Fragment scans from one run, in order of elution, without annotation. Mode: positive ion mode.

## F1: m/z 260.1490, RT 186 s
54.917   84.2
57.082   30.3
68.997   32.1
70.096   24.4
71.053   39.8
81.020   50.7
83.011   36.8
93.051   25.7
94.999   45.5
105.122   33.5
107.016   39.8
109.112   54.1
121.024   33.0
123.045   36.1
135.088   43.3
137.096   47.0
145.052   22.2
149.007   100.0
150.918   30.5
154.883   22.4
159.007   36.8
159.940   92.8
161.057   22.7
162.022   25.5
172.897   32.3
175.093   45.0
185.132   33.3
186.993   50.4
203.029   45.8
215.178   78.7
215.988   53.7
219.184   74.2
233.089   30.7
242.752   26.0
243.141   64.9
243.792   28.8

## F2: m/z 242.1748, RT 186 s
54.982   18.8
57.022   62.7
69.083   17.6
71.058   16.8
72.918   8.0
82.977   13.3
86.098   100.0
88.002   21.5
99.963   9.5
109.120   34.3
111.118   12.5
113.943   28.7
121.090   19.5
123.033   16.7
125.088   13.7
127.094   15.2
135.924   11.1
139.899   17.0
147.049   9.9
149.966   8.8
152.850   7.9
157.799   61.7
159.889   35.9
164.088   12.7
175.810   14.5
176.140   14.4
181.892   21.1
183.063   7.4
188.900   14.5
197.799   10.3
200.026   18.9
207.096   7.4
214.135   25.9
215.999   54.2
223.889   13.4
224.943   7.6

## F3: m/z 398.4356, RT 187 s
54.984   10.9
56.926   100.0
71.885   35.8
73.006   35.9
80.951   11.3
82.988   10.5
84.938   40.0
89.120   40.3
97.107   19.3
111.147   23.9
111.956   13.9
141.030   10.4
142.942   19.0
145.010   16.9
155.025   29.4
162.981   14.0
175.855   13.0
179.015   19.9
180.096   16.2
192.910   25.7
210.775   15.7
225.070   11.8
225.742   11.4
239.027   11.2
248.171   10.9
256.932   16.1
259.253   17.5
284.909   12.5
288.131   10.8
327.078   39.3
330.230   16.9
342.231   16.4
362.368   10.6
363.086   39.4
366.172   15.7
381.682   10.8

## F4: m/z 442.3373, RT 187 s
56.983   5.4
58.995   38.2
88.019   6.1
99.100   100.0
99.961   37.9
102.053   11.8
110.996   8.6
123.078   7.9
124.148   6.3
149.939   5.0
161.021   5.8
166.194   8.0
171.051   6.0
181.888   5.1
190.055   4.9
199.054   7.3
217.126   18.8
224.252   7.6
224.893   5.6
234.133   6.5
241.212   4.9
269.123   5.4
273.069   5.2
280.788   8.1
285.188   12.8
300.993   21.3
301.342   8.2
313.086   5.7
319.196   6.6
335.732   5.7
352.318   6.5
352.992   34.7
372.142   11.3
377.933   12.8
396.178   9.5
424.160   5.1

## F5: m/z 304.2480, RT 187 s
56.962   5.0
58.952   12.6
70.997   4.7
84.964   6.9
90.906   5.5
95.083   5.6
96.921   3.9
99.007   13.8
99.997   8.9
107.103   8.5
109.090   9.8
116.946   3.9
118.968   4.0
121.042   100.0
122.905   6.4
132.960   9.0
137.068   5.5
145.037   5.6
148.981   19.9
151.103   3.8
159.081   4.8
161.011   5.5
163.152   4.7
175.162   5.8
191.030   10.4
200.963   3.7
205.096   4.6
212.970   37.4
217.264   7.9
229.127   3.9
231.183   3.7
233.142   4.0
247.236   3.9
261.180   5.3
271.021   6.2
289.173   13.7

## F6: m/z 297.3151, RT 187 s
55.004   20.5
56.959   31.9
58.985   4.5
67.023   5.5
69.099   12.3
70.954   12.8
72.967   18.4
74.908   5.1
78.999   4.2
81.053   10.8
83.065   12.6
85.079   11.2
91.042   22.9
92.112   4.6
93.124   9.7
95.032   3.8
97.115   9.1
109.123   3.4
121.032   7.0
127.054   4.3
133.045   5.3
136.870   3.7
138.983   5.3
160.968   3.2
211.097   3.4
223.248   3.5
225.063   37.2
226.123   12.3
226.997   100.0
229.127   9.4
264.916   3.3
266.871   6.3
279.146   12.4
280.757   3.5
281.081   7.4
283.034   5.9

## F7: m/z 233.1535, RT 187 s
54.986   10.4
56.924   28.2
59.003   13.9
69.009   19.1
71.049   5.4
80.993   20.0
95.100   20.2
98.991   8.3
100.920   6.4
104.970   20.1
107.000   7.2
116.940   10.5
121.026   15.9
121.947   4.8
123.059   15.8
131.030   14.6
133.016   8.8
135.008   15.6
145.051   15.1
147.085   4.6
148.909   4.6
150.887   4.6
159.028   22.3
160.968   10.6
170.879   7.8
173.010   24.4
175.016   11.7
177.018   17.1
186.962   16.2
188.873   5.2
191.204   6.5
205.124   7.2
214.934   15.8
215.236   15.4
219.179   4.8
233.150   100.0

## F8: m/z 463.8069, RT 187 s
72.970   20.9
75.041   9.6
90.952   18.5
100.045   3.8
128.007   3.5
132.941   5.6
140.972   3.4
149.005   10.0
150.871   3.6
167.127   3.5
210.121   4.1
223.147   7.9
223.846   3.9
224.985   7.9
252.847   4.0
260.074   4.9
263.987   4.1
318.754   3.3
341.999   5.3
343.260   5.3
356.680   3.6
359.050   20.1
359.964   20.6
361.030   100.0
389.953   6.2
391.715   3.8
407.745   36.5
425.778   33.9
428.082   3.6
429.012   5.4
429.956   5.8
431.039   39.7
431.426   5.7
443.251   6.3
447.155   6.4
454.689   7.0

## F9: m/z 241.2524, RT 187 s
42.904   19.6
54.994   68.2
57.004   92.5
66.958   20.9
69.010   100.0
71.048   42.5
73.035   39.7
81.018   47.3
83.007   48.5
85.069   37.2
90.907   26.8
96.999   59.7
104.988   65.6
109.060   35.2
111.072   30.8
113.960   26.1
119.010   17.7
121.060   24.9
123.049   28.8
124.950   21.2
127.086   18.3
134.997   21.4
142.996   17.7
149.131   18.7
156.991   24.2
159.102   32.7
163.061   15.1
167.924   16.1
181.071   35.0
195.065   22.4
196.860   34.5
197.235   18.9
199.089   18.0
205.059   31.1
213.135   29.4
223.164   91.7

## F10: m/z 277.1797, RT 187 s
56.962   10.3
58.068   4.2
59.993   100.0
69.095   5.0
82.941   3.1
90.962   5.4
93.105   4.3
95.068   3.8
108.040   9.3
109.067   3.0
114.014   3.5
119.127   6.0
124.946   5.1
133.069   5.0
149.066   6.8
155.828   3.7
157.003   7.9
158.021   10.1
158.969   8.1
160.177   3.2
161.208   5.4
163.088   5.4
184.120   3.3
186.827   3.9
198.980   5.6
202.090   3.1
215.750   4.1
218.906   9.3
222.163   8.9
232.174   3.7
236.255   19.9
241.986   4.4
249.841   6.2
250.253   4.1
260.134   6.4
260.944   6.0

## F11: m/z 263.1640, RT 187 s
42.942   18.2
54.956   21.4
56.950   75.2
58.998   55.2
67.061   22.4
68.933   49.2
71.028   22.2
81.028   100.0
92.957   17.2
94.998   31.5
101.063   22.1
107.121   72.5
109.118   86.4
118.970   58.0
119.997   17.3
121.078   91.3
123.048   21.9
125.050   26.5
131.149   19.5
135.104   80.6
137.061   33.1
149.084   47.6
161.179   24.2
164.972   38.7
166.981   32.2
170.914   28.7
175.028   83.2
176.979   22.2
184.981   30.9
189.145   22.5
200.965   31.5
202.977   42.1
205.145   22.2
217.100   42.6
218.974   17.4
245.112   62.8

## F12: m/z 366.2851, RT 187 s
57.001   44.4
58.922   49.1
68.984   17.0
88.073   36.3
101.086   100.0
101.939   6.8
115.087   20.9
133.118   11.0
142.085   17.6
145.051   9.7
149.132   8.7
153.004   6.9
157.063   16.7
159.017   11.7
168.021   7.8
179.085   7.6
194.065   18.7
214.846   6.9
222.232   9.0
225.177   14.8
231.231   13.2
239.051   8.4
243.818   8.2
248.870   9.4
257.966   10.1
261.184   10.7
265.858   17.3
274.797   10.7
277.217   6.7
300.699   15.1
303.256   14.2
304.143   8.4
306.339   11.0
308.099   9.9
312.974   7.8
331.275   27.7

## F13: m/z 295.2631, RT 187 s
57.027   8.0
73.041   22.7
85.120   2.0
91.128   22.4
221.092   3.3
225.044   100.0
226.974   15.5
228.969   2.4
277.128   2.5

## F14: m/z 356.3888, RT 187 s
57.050   15.3
58.946   8.1
68.952   9.8
73.023   37.1
82.887   7.0
85.035   30.2
90.990   100.0
92.009   24.4
95.123   6.0
96.999   18.0
108.069   12.3
114.002   15.5
143.069   6.4
161.082   10.7
175.018   6.9
176.006   6.6
177.067   14.1
198.169   7.2
210.041   7.3
217.186   9.0
240.931   6.4
248.982   16.2
253.239   19.5
265.144   10.7
269.891   7.0
275.343   6.5
285.076   18.8
285.938   34.4
286.251   14.3
286.732   6.5
302.812   10.3
303.213   13.3
303.893   22.4
304.358   6.7
336.866   9.9
338.024   5.7

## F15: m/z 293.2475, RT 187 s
56.896   14.0
58.992   9.3
68.952   2.2
71.045   5.9
81.009   5.3
83.044   2.8
84.965   5.0
95.029   2.7
101.000   100.0
109.150   6.6
120.997   2.7
123.117   13.8
128.019   2.0
137.174   5.2
148.897   9.7
166.891   3.3
169.009   3.2
177.145   2.9
181.095   3.3
187.160   4.4
189.041   2.7
191.152   5.0
193.108   3.1
202.180   3.9
204.936   3.8
214.965   2.1
230.810   2.9
233.074   2.9
235.203   3.0
237.191   7.4
247.177   5.5
275.206   10.7

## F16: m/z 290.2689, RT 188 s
55.951   12.9
70.925   29.9
74.055   23.2
81.051   27.6
83.003   13.7
85.990   14.1
88.083   10.7
95.041   23.2
97.040   10.7
99.019   100.0
107.040   20.3
111.141   33.0
118.068   15.8
121.041   13.3
122.843   15.0
127.142   20.5
130.875   13.3
136.039   16.3
141.098   13.4
146.923   19.5
158.030   12.2
174.158   11.2
184.122   16.0
189.204   11.9
195.195   10.9
197.198   22.1
197.962   13.3
200.972   30.3
203.968   11.5
208.891   14.9
217.019   15.0
220.129   14.1
220.751   15.3
255.123   15.2
272.189   26.0
273.107   19.5

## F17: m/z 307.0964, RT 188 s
56.977   15.9
58.916   100.0
72.935   3.4
80.963   2.0
83.030   2.5
90.900   3.9
93.011   3.0
99.055   3.1
101.111   3.4
110.992   2.1
117.079   8.9
123.019   20.5
129.974   2.4
136.987   2.5
138.870   2.6
149.141   2.9
152.935   2.0
235.263   2.3
237.143   2.0
240.994   3.8
263.192   2.1
281.180   2.3
291.017   5.1
291.938   4.0

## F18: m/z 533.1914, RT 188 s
72.908   27.1
90.959   26.3
99.070   8.6
149.084   56.0
167.030   31.5
168.037   18.0
168.790   7.1
177.781   8.5
189.151   8.4
221.034   51.5
222.062   69.9
225.057   63.3
226.042   37.7
239.048   100.0
240.024   75.3
281.091   7.2
285.059   11.8
294.754   9.6
295.870   17.1
299.018   41.8
300.012   20.3
309.203   7.4
315.957   9.3
359.075   9.0
368.918   12.3
369.335   8.2
370.047   12.4
370.411   8.5
386.998   10.3
393.801   8.3
402.102   9.5
448.159   7.6
449.426   19.9
487.917   8.0
501.428   14.0
506.619   8.7

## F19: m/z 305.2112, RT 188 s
56.979   5.0
69.097   17.2
69.908   16.4
71.100   11.3
81.043   10.4
88.954   6.1
93.021   8.0
95.081   12.4
99.114   7.2
109.130   8.4
112.022   12.3
113.141   11.8
113.995   6.4
121.117   6.9
123.015   9.8
133.146   10.0
135.048   8.2
146.974   10.0
151.059   6.6
161.128   9.5
163.171   9.4
164.044   100.0
169.121   4.4
172.785   5.0
175.090   6.7
177.219   6.3
184.921   9.2
199.201   7.1
203.209   4.5
215.057   5.2
216.129   6.7
229.132   6.1
249.185   4.3
259.178   19.3
269.032   7.6
287.161   29.9

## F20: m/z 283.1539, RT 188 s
55.004   11.1
88.048   37.5
142.022   100.0

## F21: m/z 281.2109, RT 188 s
54.982   7.4
57.036   45.1
64.958   6.1
68.990   17.1
71.030   12.0
72.980   37.5
81.109   7.8
85.080   9.0
95.089   22.6
97.044   15.1
107.067   10.1
108.979   17.9
111.043   17.6
119.014   6.9
121.013   14.0
123.073   14.5
125.100   8.8
137.060   14.6
146.953   7.9
149.166   11.1
149.947   25.0
150.934   31.3
153.005   7.2
165.021   9.0
178.910   6.5
196.072   6.4
203.197   7.0
207.180   9.2
221.087   10.6
223.225   8.7
225.195   9.6
245.072   6.5
253.070   17.8
263.266   15.0
265.024   24.7
267.012   100.0

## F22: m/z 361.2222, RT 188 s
56.993   17.6
71.067   10.8
85.007   23.4
99.117   25.6
101.029   15.8
115.035   13.3
118.955   13.2
120.155   9.4
121.077   12.4
123.106   14.2
129.068   100.0
137.161   17.0
142.046   30.0
150.115   8.2
157.872   9.3
163.050   30.2
164.040   25.4
185.066   72.0
193.236   22.4
194.018   17.1
199.068   8.8
204.846   9.1
219.216   10.3
224.232   10.7
245.277   15.8
246.980   11.5
284.250   8.6
285.200   10.4
293.004   10.0
302.987   9.0
303.376   12.7
315.143   10.3
317.186   18.9
323.210   8.3
343.108   32.1
345.029   10.4

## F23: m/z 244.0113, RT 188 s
54.961   78.5
56.990   2.8
57.973   3.4
73.059   22.6
83.070   100.0
85.008   6.3
94.898   2.2
102.962   5.4
111.946   8.4
114.028   3.2
117.051   3.1
121.073   3.4
123.040   3.1
129.888   5.0
131.988   3.7
141.125   2.5
141.991   4.6
148.945   2.8
159.889   30.4
161.875   3.7
163.122   3.3
180.158   3.3
188.119   2.1
191.169   2.1
198.039   2.5
214.041   4.8
215.962   11.7
226.171   5.5
234.143   3.9

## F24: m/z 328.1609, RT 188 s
56.965   10.8
69.070   3.8
71.006   3.6
72.975   9.2
85.079   3.6
88.025   3.7
90.998   8.1
94.959   2.9
96.001   3.8
99.042   37.1
99.979   4.5
113.076   3.4
123.111   2.6
148.988   2.6
161.982   3.6
168.989   2.8
181.068   3.4
182.844   3.4
183.963   2.5
198.049   3.3
211.191   2.8
214.016   3.2
221.097   93.0
224.999   42.3
227.008   8.8
228.953   5.5
230.045   5.0
233.952   4.9
237.902   2.8
239.004   100.0
252.033   3.6
263.220   2.8
275.067   5.1
279.768   3.3
281.707   2.5
310.174   3.2

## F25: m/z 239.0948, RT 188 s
54.944   14.6
57.000   19.5
57.972   14.6
58.931   18.3
62.945   9.9
70.991   10.6
72.983   41.6
81.101   28.9
85.019   11.5
88.097   15.3
89.019   26.3
89.937   9.0
90.965   61.9
91.959   21.0
92.895   36.0
95.047   10.6
97.025   9.8
98.946   11.6
103.100   18.0
107.046   15.3
123.154   13.1
124.077   30.8
127.073   16.7
133.021   27.9
139.955   14.1
156.099   23.7
157.956   12.9
160.089   15.2
163.028   28.7
166.015   14.2
179.951   18.3
195.018   12.4
196.144   9.5
198.136   9.1
212.001   12.2
222.047   100.0

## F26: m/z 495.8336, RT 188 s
90.991   11.7
108.000   18.3
122.915   18.9
143.180   12.2
156.818   13.9
164.863   20.9
189.002   13.1
207.910   13.5
254.965   11.9
265.830   11.7
280.832   14.1
303.053   11.4
308.150   12.6
311.030   9.8
314.899   9.5
316.052   13.1
320.659   17.7
337.032   12.5
340.829   9.6
356.036   10.1
370.762   11.4
390.952   16.0
395.278   9.9
404.984   10.7
405.300   13.9
411.150   19.4
413.033   18.5
422.784   17.1
428.709   43.1
439.782   13.3
450.911   16.4
460.740   18.8
467.215   19.2
478.491   48.1
478.948   100.0
479.567   13.7

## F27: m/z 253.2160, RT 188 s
54.972   9.1
57.035   79.9
59.053   14.5
66.884   10.9
69.090   16.8
71.040   11.0
81.032   25.1
85.061   13.5
89.050   9.8
95.078   32.4
96.951   32.0
98.996   90.3
107.089   13.2
121.161   13.2
123.102   35.7
133.117   12.3
135.069   12.6
137.082   21.1
140.979   73.0
147.007   17.6
150.989   24.9
156.815   9.0
159.082   13.0
164.799   9.2
174.983   19.0
179.011   44.9
184.874   9.2
189.127   9.9
194.982   15.3
197.210   100.0
207.064   18.8
216.902   9.1
225.109   25.7
229.056   11.0
229.804   11.2
235.021   25.5

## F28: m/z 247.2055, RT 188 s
44.972   15.8
54.925   14.5
56.903   28.8
58.923   19.1
69.057   31.4
81.032   24.2
86.071   21.5
95.045   18.2
97.104   9.5
100.119   30.3
106.964   8.9
115.041   31.2
116.052   30.8
116.931   9.6
119.064   17.4
121.060   17.4
123.068   30.6
131.052   18.5
135.068   28.8
148.103   10.2
149.093   48.3
159.155   15.3
160.935   22.2
163.131   9.0
167.952   12.4
169.177   11.4
177.104   18.3
187.001   8.2
188.853   8.5
190.875   13.6
201.194   20.6
202.871   8.0
205.044   15.8
218.971   14.4
224.061   100.0
229.086   42.7

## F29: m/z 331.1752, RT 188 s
54.950   5.5
73.004   7.8
80.978   6.9
83.032   4.3
90.998   4.4
97.065   2.0
98.999   100.0
100.950   2.0
108.086   25.5
116.966   6.9
146.937   4.2
149.051   3.1
158.811   2.3
160.972   3.4
175.016   3.9
176.938   4.4
203.228   3.2
214.951   2.6
228.937   4.7
238.063   3.0
239.219   2.2
271.028   7.6
295.115   2.8

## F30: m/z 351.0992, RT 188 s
56.923   3.8
58.977   10.1
67.021   4.6
80.999   5.1
100.002   6.8
100.969   51.2
102.037   5.2
119.009   4.5
121.093   8.6
122.994   5.1
125.027   4.9
153.083   4.9
155.080   4.0
165.095   10.2
184.113   4.2
193.022   5.7
197.172   3.1
209.195   4.3
209.799   4.6
215.108   4.3
219.156   11.2
222.889   3.2
224.944   3.1
228.000   100.0
230.952   3.5
234.022   4.2
237.211   3.4
242.835   4.2
253.218   3.6
255.068   6.3
259.852   3.4
265.070   5.1
291.135   5.0
305.194   3.8
322.751   3.4
333.129   7.5

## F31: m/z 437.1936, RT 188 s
91.029   13.2
98.989   100.0
133.013   33.5
137.067   13.0
147.010   22.5
162.899   23.5
173.133   19.8
189.097   18.6
202.056   26.0
213.206   13.7
216.090   23.5
217.005   16.1
223.227   29.9
246.286   17.5
248.805   17.0
273.094   14.3
288.874   18.6
296.079   27.5
301.038   32.9
306.257   13.7
315.050   14.4
317.676   18.0
322.221   28.7
327.085   13.8
328.826   23.4
334.851   13.7
335.223   61.8
346.971   13.3
355.280   26.8
365.007   18.2
372.782   22.5
374.958   23.6
376.966   16.1
379.146   19.8
391.067   20.0
419.349   31.3

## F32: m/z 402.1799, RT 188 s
57.002   36.3
73.022   24.7
84.937   18.2
98.943   18.1
99.993   28.9
130.134   13.2
149.004   100.0
149.992   14.4
166.991   16.2
167.881   15.7
169.011   14.5
221.030   20.9
223.108   16.9
224.099   27.4
224.788   13.9
225.116   22.5
225.929   16.0
226.926   73.7
228.067   14.3
239.229   15.7
239.924   25.3
241.019   40.6
242.026   37.1
245.158   20.3
257.278   16.8
297.077   22.1
298.109   25.7
300.042   16.8
302.168   28.1
305.055   20.0
316.311   19.3
332.783   15.5
341.176   14.7
360.143   15.4
370.107   13.4
387.092   20.9

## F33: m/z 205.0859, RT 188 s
54.921   47.5
56.945   52.8
58.935   31.0
67.011   26.6
73.061   90.3
79.055   11.2
81.002   49.7
83.031   19.2
88.972   10.0
91.064   47.4
93.083   24.0
95.113   100.0
97.127   18.0
98.887   12.4
105.077   36.8
109.129   80.0
111.060   20.8
119.075   51.8
121.122   48.9
123.013   86.4
125.084   22.5
132.996   93.0
137.093   38.2
144.826   11.3
146.980   63.5
148.848   10.5
149.172   29.0
150.871   28.9
161.032   57.9
164.882   20.6
165.190   37.1
179.092   40.5
180.887   10.5
189.036   58.3
191.916   14.8
197.061   9.1

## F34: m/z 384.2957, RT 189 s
56.933   20.4
58.053   8.4
58.961   100.0
83.000   8.9
85.925   5.5
95.000   8.2
100.059   8.2
102.053   5.8
111.130   7.0
115.980   6.2
123.038   8.5
125.977   5.9
126.963   6.1
155.853   10.4
164.086   13.0
175.106   9.7
188.893   10.5
198.763   5.6
201.949   5.8
205.229   11.0
227.026   11.0
228.058   5.9
240.910   12.8
251.181   16.1
261.243   5.7
263.027   5.6
278.013   8.7
289.111   13.7
293.884   6.8
298.009   5.4
307.115   6.8
310.206   9.1
312.809   8.7
328.117   8.0
331.103   10.2
338.004   5.6

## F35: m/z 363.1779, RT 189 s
57.014   48.0
81.063   2.8
91.003   4.9
99.061   3.4
121.013   3.9
132.915   2.9
136.968   2.6
139.094   2.1
149.006   100.0
167.088   5.1
175.022   3.4
200.969   2.6
209.041   2.1
211.078   2.1
213.139   3.2
217.261   2.2
222.878   2.1
246.926   2.4
247.283   2.3
250.905   10.2
278.765   2.2
284.886   3.1
313.387   2.3
345.289   7.3

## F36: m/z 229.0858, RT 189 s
54.950   9.4
57.081   2.5
69.006   14.9
73.001   2.1
80.951   2.4
83.109   4.7
88.027   9.6
94.993   4.7
97.057   3.0
100.114   100.0
105.058   2.1
108.097   31.0
109.097   3.7
114.135   13.3
115.008   10.9
123.057   2.2
142.090   2.3
150.980   3.6

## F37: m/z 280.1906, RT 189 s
56.923   16.0
57.940   6.1
59.076   4.1
59.890   6.2
68.962   2.3
101.096   10.5
109.064   2.2
113.017   2.7
120.892   4.1
135.107   2.3
148.953   72.4
150.042   100.0
165.126   3.5
207.110   11.1
220.080   2.0
221.052   2.0
262.046   3.2

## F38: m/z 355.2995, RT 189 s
56.961   5.1
58.954   3.6
66.932   3.1
72.971   68.7
83.100   3.9
87.990   2.7
91.088   74.3
98.973   2.1
121.076   2.5
124.991   2.3
175.096   2.3
225.115   2.2
241.229   2.0
268.860   18.7
284.976   100.0
292.925   2.1
295.016   2.1
319.095   2.7
339.103   2.5

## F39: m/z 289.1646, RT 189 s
54.999   7.8
56.945   36.3
64.889   16.1
73.053   7.3
80.983   8.3
83.104   12.2
85.001   11.4
90.993   26.9
93.116   8.2
95.083   9.8
98.991   100.0
107.019   16.4
108.980   16.0
112.986   15.2
121.067   33.1
132.994   26.1
135.170   8.1
147.065   14.4
149.077   9.7
151.027   11.6
155.050   11.7
157.051   15.3
162.972   30.2
173.146   21.2
175.152   13.7
177.121   10.2
198.981   9.7
200.843   7.4
215.132   9.8
229.201   8.1
242.942   11.2
245.089   11.8
253.110   11.5
261.062   26.5
265.842   9.4
271.080   25.2

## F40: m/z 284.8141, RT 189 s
54.985   20.7
62.898   30.9
81.005   17.2
85.099   15.8
89.105   8.7
98.994   77.1
112.061   13.6
124.886   21.0
129.885   7.6
131.997   14.2
142.070   95.4
143.122   50.4
143.944   84.1
160.040   100.0
160.971   42.8
170.045   17.8
172.003   13.9
173.118   7.6
187.889   9.9
211.048   18.7
214.138   10.3
216.039   46.3
218.257   8.4
223.014   7.6
224.977   9.7
226.175   13.6
233.779   13.8
234.121   14.4
239.200   8.0
243.959   43.2
249.029   18.1
257.190   7.4
267.298   9.1
268.870   39.5
269.299   16.9
271.179   7.5

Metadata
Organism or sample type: Homo sapiens
Mass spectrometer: Orbitrap Eclipse
Material: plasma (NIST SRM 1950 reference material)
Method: MS/MS in quadrupole linear ion trap
Title: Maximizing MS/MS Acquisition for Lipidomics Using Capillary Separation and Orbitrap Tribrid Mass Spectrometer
